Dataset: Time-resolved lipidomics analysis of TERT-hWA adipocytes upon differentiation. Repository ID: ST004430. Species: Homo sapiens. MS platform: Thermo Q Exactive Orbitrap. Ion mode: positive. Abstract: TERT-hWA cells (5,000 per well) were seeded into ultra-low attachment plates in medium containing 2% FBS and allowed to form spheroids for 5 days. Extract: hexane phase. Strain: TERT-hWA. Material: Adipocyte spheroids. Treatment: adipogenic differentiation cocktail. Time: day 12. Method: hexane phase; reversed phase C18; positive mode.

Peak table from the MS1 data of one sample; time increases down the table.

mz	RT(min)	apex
855.6475	14.82	1.8e5
645.5440	14.82	1.1e5
640.5885	14.82	1.0e5
300.2171	14.82	4.6e4
332.3314	14.82	4.6e4
391.1077	14.82	4.2e4
782.6873	14.86	1.0e5
694.7192	14.86	9.9e4
732.6147	14.86	8.6e4
787.6421	14.86	8.5e4
758.6298	14.86	7.6e4
425.2153	14.86	7.6e4
889.6906	14.86	6.2e4
438.3494	14.86	5.4e4
881.6616	14.91	8.0e4
277.2164	14.91	7.4e4
604.7909	14.91	4.7e4
829.6318	14.95	5.3e4
251.1277	14.95	4.9e4
619.5284	14.99	2.0e5
292.2848	14.99	1.2e5
614.5729	14.99	1.2e5
884.6838	14.99	6.7e4
295.2269	14.99	5.3e4
497.4251	14.99	4.8e4
738.6598	15.04	3.1e5
752.6762	15.04	2.9e5
409.3313	15.04	2.4e5
549.4881	15.04	1.8e5
1077.8318	15.04	1.6e5
823.5261	15.04	9.0e4
393.2881	15.04	7.3e4
313.1621	15.04	5.6e4
751.5608	15.04	5.1e4
304.3003	15.04	4.8e4
308.2072	15.04	4.7e4
682.6606	15.08	2.0e5
804.5304	15.08	1.3e5
411.3469	15.08	1.2e5
849.5453	15.08	1.1e5
648.6291	15.08	9.9e4
745.5136	15.08	8.9e4
682.5204	15.08	7.6e4
562.5202	15.08	7.4e4
756.5432	15.08	6.1e4
884.7349	15.08	5.7e4
380.2799	15.08	5.6e4
252.9975	15.08	5.3e4
478.1788	15.08	4.4e4
422.2905	15.08	4.4e4
429.3194	15.13	5.1e4
301.1620	15.13	4.9e4
274.2015	15.13	4.8e4
293.1735	15.13	4.2e4
572.5049	15.17	1.3e5
281.1652	15.17	6.7e4
313.2358	15.17	4.7e4
260.1940	15.22	5.0e4
269.1749	15.22	4.7e4
765.6047	15.26	2.6e5
781.5762	15.26	9.2e4
788.6766	15.26	8.4e4
830.6353	15.26	6.0e4
812.7278	15.31	8.6e4
831.6477	15.31	8.2e4
409.3725	15.31	5.0e4
322.2228	15.31	4.7e4
727.5856	15.35	3.6e5
891.7068	15.35	1.2e5
850.7497	15.35	1.1e5
750.6615	15.35	1.1e5
743.5592	15.35	9.9e4
779.5811	15.35	7.3e4
896.7976	15.35	6.3e4
305.2527	15.35	5.9e4
887.7544	15.35	5.9e4
853.6908	15.35	5.5e4
499.9054	15.35	5.5e4
736.5435	15.35	4.6e4
468.8155	15.40	6.6e4
752.7914	15.40	5.9e4
686.6216	15.44	1.4e5
383.3158	15.44	1.1e5
299.1470	15.44	5.5e4
286.2380	15.44	4.9e4
821.5175	15.48	1.7e5
828.6219	15.48	1.2e5
855.7057	15.48	9.6e4
822.7210	15.48	5.7e4
876.7705	15.48	5.3e4
762.8216	15.48	4.5e4
271.1156	15.48	4.4e4
852.7662	15.53	6.4e4
724.6455	15.57	2.5e5
717.5440	15.57	2.3e5
701.4097	15.57	5.3e4
774.5748	15.62	2.6e5
755.5607	15.62	2.1e5
779.5301	15.62	1.8e5
748.6461	15.62	1.2e5
